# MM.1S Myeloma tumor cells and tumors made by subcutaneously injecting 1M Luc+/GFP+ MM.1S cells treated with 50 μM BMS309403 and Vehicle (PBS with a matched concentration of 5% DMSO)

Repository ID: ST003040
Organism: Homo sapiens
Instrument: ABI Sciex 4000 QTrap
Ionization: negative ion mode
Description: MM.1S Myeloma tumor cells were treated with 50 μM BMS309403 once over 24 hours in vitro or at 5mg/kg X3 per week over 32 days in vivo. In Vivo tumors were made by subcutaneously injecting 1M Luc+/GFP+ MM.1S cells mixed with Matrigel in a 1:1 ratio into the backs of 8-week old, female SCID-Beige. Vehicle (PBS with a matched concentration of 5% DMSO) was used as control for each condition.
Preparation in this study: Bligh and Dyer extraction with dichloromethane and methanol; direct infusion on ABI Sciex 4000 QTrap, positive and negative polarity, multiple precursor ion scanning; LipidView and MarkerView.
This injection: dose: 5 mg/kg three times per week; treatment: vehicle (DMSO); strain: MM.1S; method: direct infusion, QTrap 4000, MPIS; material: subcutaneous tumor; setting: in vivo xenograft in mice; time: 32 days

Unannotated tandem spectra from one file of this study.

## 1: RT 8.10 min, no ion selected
strong (>30%): 686.8000 729.6000 835.8000 885.8000 886.7143 888.0000 889.6000
medium (5-30%): 671.6000 693.8000 721.2000 732.2000 736.4000 742.2000 758.8000 767.6000 866.2000 885.0000 890.2000

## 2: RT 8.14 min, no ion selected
strong (>30%): 441.2000 585.0000 720.6667 724.0000 756.8000 769.6000 791.8000 819.6000 846.6000 873.2000
medium (5-30%): 536.6000 547.8000 571.0000 598.8000 619.0000 629.2000 722.6000 743.6000

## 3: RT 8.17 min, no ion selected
strong (>30%): 751.4000 764.4000 764.7122 765.0000 765.2786 766.0000 790.8000
medium (5-30%): 586.0000 662.8000 672.6000 700.2000 715.8000 720.0000 720.8000 722.0000 741.0000 750.6889 751.8000

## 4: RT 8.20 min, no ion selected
strong (>30%): 537.0000 596.7167 597.0000 597.2727
medium (5-30%): 536.4000 536.6727 583.0000 596.3333 598.0000 598.3000 646.7429 647.0000 647.2000 704.8000 706.8000 707.0000 707.3384 707.6000

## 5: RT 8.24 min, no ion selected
strong (>30%): 436.2667 461.2000 480.2000 522.4000 544.6000 586.2000 597.0000 597.2000 598.6667 599.0000 599.3333 599.6000 602.8000 642.0000 644.8000 649.0000 694.0000 701.4000

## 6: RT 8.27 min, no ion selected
strong (>30%): 861.4000 885.0000 885.4000 885.7379 886.0000 886.2000 886.6000 887.0000 887.8000 888.2000
medium (5-30%): 439.6000 594.4000 599.4000 779.0000 862.0000 883.6750 890.2000 892.0000

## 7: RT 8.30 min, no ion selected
strong (>30%): 713.6000 885.8000 886.0000 886.2000 886.6948 887.0000
medium (5-30%): 571.6000 732.8000 779.0000 779.8000 804.0000 835.6667 865.2000 887.3143 888.0000 888.4000 889.8000 890.0000

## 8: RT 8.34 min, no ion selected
strong (>30%): 450.0000 494.0000 502.8000 582.4000 597.6000 610.6000 611.8000 641.0000 708.6000 713.2000 716.4000 766.0000 773.0000 775.2000 789.0000 815.0000 880.2000 891.2000

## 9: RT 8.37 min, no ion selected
strong (>30%): 790.7364 791.0000 791.2000 816.6000 817.0000
medium (5-30%): 689.0000 700.8000 714.6714 716.8000 717.0000 718.0000 777.0000 791.7333 792.0000 792.2800 793.0000 817.2700 818.0000

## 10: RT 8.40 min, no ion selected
strong (>30%): 717.0000 792.7224 793.0000 793.2576 816.7264 817.0000 817.2619 818.7261 819.0000 819.2000 820.0000
medium (5-30%): 716.7250 793.6943 794.0000 795.0000 818.2977 819.7128 820.2592

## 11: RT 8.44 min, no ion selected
strong (>30%): 707.0000 794.8000 795.2000 796.0000 820.8000 821.0000 822.0000 848.0000
medium (5-30%): 719.0000 767.0000 795.0000 796.4000 798.0000 807.0000 818.8000 819.2000 821.4000 822.2000

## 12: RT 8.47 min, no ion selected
strong (>30%): 722.2800 722.8000 723.0000 723.3428 724.0000 739.0000 748.8000 749.6800 750.4000 765.0000 766.2800 766.7400 767.0000 767.2571 794.8000 841.2000 863.8000 869.0000
